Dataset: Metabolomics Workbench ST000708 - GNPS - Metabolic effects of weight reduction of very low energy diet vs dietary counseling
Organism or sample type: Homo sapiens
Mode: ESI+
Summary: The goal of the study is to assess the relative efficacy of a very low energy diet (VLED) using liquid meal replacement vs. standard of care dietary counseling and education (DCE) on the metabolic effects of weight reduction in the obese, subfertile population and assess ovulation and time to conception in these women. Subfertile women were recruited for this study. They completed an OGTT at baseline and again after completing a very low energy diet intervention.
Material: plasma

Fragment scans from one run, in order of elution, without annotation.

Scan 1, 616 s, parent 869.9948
88.108 64
223.143 51
855.756 100

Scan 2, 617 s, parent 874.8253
261.220 5
262.224 4
263.234 5
573.486 16
574.492 44
575.497 72
576.506 87
577.511 100
578.522 41
579.524 44
599.504 25
600.506 79
601.510 95
602.521 12
603.525 16
839.739 14
857.751 89
871.989 5

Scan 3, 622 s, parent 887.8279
587.504 25
588.507 50
589.520 50
590.523 100
591.535 8
592.538 18
599.503 27
600.507 59
601.519 15
602.523 36
604.537 5
614.522 8
852.755 7
870.763 56

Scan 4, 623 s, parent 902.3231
287.240 4
288.237 3
340.299 4
553.497 3
553.523 4
554.509 5
577.528 3
578.519 12
579.524 24
580.498 3
580.530 23
581.536 7
588.498 3
590.526 4
596.860 4
597.865 53
599.501 3
600.499 5
601.510 19
602.516 11
602.548 5
603.529 19
604.529 4
606.540 3
613.890 32
626.508 3
626.534 6
627.535 6
628.537 9
629.515 11
867.787 3
884.766 5
885.768 7
885.796 7
899.927 5
902.324 100

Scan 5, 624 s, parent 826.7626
496.437 2
523.465 2
524.471 5
524.504 1
525.475 10
526.465 3
526.482 12
527.485 6
549.480 3
550.493 3
550.534 2
551.497 11
552.501 20
552.546 2
553.502 16
554.502 3
555.519 4
578.527 2
579.524 6
580.512 2
580.535 9
581.536 11
582.549 2
583.554 1
607.571 2
608.565 4
609.552 4
826.770 100

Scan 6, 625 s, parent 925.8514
203.179 5
269.227 5
287.237 9
313.254 12
314.258 6
339.290 10
340.293 6
575.508 6
576.509 11
577.521 34
578.523 59
601.519 4
602.522 7
603.539 57
604.539 100
623.504 4
624.515 10
625.520 42
626.523 93
627.536 8
628.538 21
651.537 28
652.540 68
890.765 7
908.781 100

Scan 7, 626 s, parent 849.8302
547.473 7
548.477 13
549.490 18
550.491 31
551.504 39
552.507 65
575.504 60
576.508 100
577.520 9
578.522 19
603.535 8
604.539 19
832.749 5

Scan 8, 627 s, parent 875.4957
263.238 7
574.493 6
575.503 81
576.506 93
577.518 78
578.521 87
601.518 80
602.522 100
603.536 8
604.537 14
840.756 7
858.765 41
872.997 7

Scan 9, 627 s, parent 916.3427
610.872 9
611.879 70
612.886 65
613.892 30
614.893 3
916.340 100

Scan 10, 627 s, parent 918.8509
612.888 9
613.892 100
614.897 86
615.901 7
918.846 19

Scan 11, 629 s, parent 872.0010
574.493 100
591.536 23
601.505 23

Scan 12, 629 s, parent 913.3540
577.519 5
591.534 5
592.535 10
599.505 10
601.519 15
603.534 13
605.542 5
607.855 8
608.859 82
609.867 100
610.874 86
611.877 56
612.886 33
613.893 16
627.544 5
883.786 8

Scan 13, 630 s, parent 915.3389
609.867 4
610.873 40
611.880 42
612.886 26
613.891 10
915.334 100

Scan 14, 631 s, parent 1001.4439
102.128 20
116.138 2
116.148 10
201.168 4
603.559 8
604.518 5
626.501 5
651.538 3
653.565 4
654.526 11
655.586 3
656.574 8
701.603 28
701.616 8
702.632 25
984.786 5
984.844 16
1001.454 100

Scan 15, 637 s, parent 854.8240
551.493 10
552.504 28
553.511 54
554.513 55
555.517 32
578.522 24
579.525 72
580.530 100
581.532 69
582.552 4
607.559 5
608.564 7
609.561 5

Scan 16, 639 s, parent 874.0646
575.475 6
575.514 53
576.512 100
576.546 40
577.528 27
579.514 23
591.490 41
591.530 6
599.484 23
600.501 6
600.515 27
601.489 18
603.531 80
617.517 6
856.741 88

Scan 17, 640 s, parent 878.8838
575.505 18
576.508 52
577.514 76
578.523 91
579.527 100
580.539 46
581.542 48
603.536 27
604.539 80
605.542 93
606.554 4
607.558 5
861.783 11
876.004 5

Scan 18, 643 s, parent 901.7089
575.507 5
580.540 5
599.514 10
600.505 14
601.519 90
602.525 100
603.536 82
604.539 61
605.552 36
606.553 4
884.742 5
884.779 28
885.808 9

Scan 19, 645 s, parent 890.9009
575.503 9
577.519 37
589.519 51
591.533 100
593.549 37
603.534 77
605.550 24
617.550 39
873.793 10
887.974 4

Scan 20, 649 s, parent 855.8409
551.503 11
552.505 39
553.509 73
554.513 55
579.539 13
580.538 51
581.541 100
582.544 87
610.579 5

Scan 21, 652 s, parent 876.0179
265.261 5
574.497 9
575.515 52
575.558 6
576.512 69
576.548 31
577.481 4
577.505 11
577.554 36
578.527 87
578.561 26
587.535 12
589.523 4
590.500 6
590.531 6
590.560 31
593.548 9
601.525 39
602.518 100
602.559 14
603.533 12
603.561 4
604.535 26
605.552 4
618.528 5
858.756 7
858.776 23
858.810 13

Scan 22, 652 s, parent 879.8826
577.519 65
578.522 100
579.534 63
580.537 96
605.550 52
606.554 93
862.795 5

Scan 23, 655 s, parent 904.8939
575.502 5
603.534 100
605.550 87
607.565 40
631.565 8
887.804 5

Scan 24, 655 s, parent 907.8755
59.063 19
88.113 5
577.517 12
578.523 17
603.534 11
604.539 41
605.543 88
606.550 100
607.557 72
608.562 80
609.572 20
610.577 17
633.579 8
634.583 16

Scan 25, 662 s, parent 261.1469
54.988 13
98.976 100
99.977 17
140.000 15
140.014 5
140.999 24
158.995 16
159.009 5
159.027 8
159.996 8
160.006 8
160.027 5
160.038 12
201.027 6
220.057 9

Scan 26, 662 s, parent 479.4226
88.113 100
89.116 26

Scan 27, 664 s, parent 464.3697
74.099 75
88.116 40
171.158 5
343.014 64
343.040 30
431.078 8
446.331 17
447.119 81
464.368 100

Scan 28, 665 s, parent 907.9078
577.519 6
578.523 11
605.551 58
606.555 100
607.568 32
608.570 57
633.583 5
634.587 13

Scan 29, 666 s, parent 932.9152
575.503 21
577.519 9
603.535 68
605.551 34
607.566 4
631.567 63
633.582 100
635.598 41
659.599 27
915.839 7

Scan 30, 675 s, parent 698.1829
498.160 6
521.142 17
594.163 20
638.159 100
656.190 7
698.180 59

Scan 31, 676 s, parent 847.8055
548.479 6
549.491 4
550.489 4
550.510 4
563.539 18
565.553 38
565.575 12
574.478 6
576.512 7
577.521 17
591.563 100
591.603 10
593.594 5
602.525 8
847.810 68

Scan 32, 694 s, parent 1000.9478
575.506 7
601.518 70
603.529 20
615.540 8
629.543 6
687.631 12
699.627 12
701.645 100
703.663 74
942.857 8
983.907 11

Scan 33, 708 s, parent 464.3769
74.098 57
88.113 14
102.134 2
149.020 7
207.037 7
209.040 3
223.056 6
327.041 3
341.021 4
342.023 9
343.016 29
381.243 6
429.094 6
429.316 2
431.089 18
447.107 23
447.129 7
447.148 8
447.344 3
464.372 100

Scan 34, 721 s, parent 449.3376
59.063 45
388.934 2
407.183 2
449.342 100

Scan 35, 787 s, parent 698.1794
521.138 11
594.169 16
638.159 100
656.170 6
698.183 50

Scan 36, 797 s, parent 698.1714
521.141 13
594.170 19
638.159 100
656.171 5
698.180 51

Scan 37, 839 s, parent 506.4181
88.114 27
102.128 7
116.143 100
506.415 50

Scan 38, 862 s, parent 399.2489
199.070 8
256.964 37
279.057 6
299.157 8
338.968 100
381.315 9
399.251 62

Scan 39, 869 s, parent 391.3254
149.023 100
167.034 13
279.159 8

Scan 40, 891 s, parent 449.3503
59.063 100
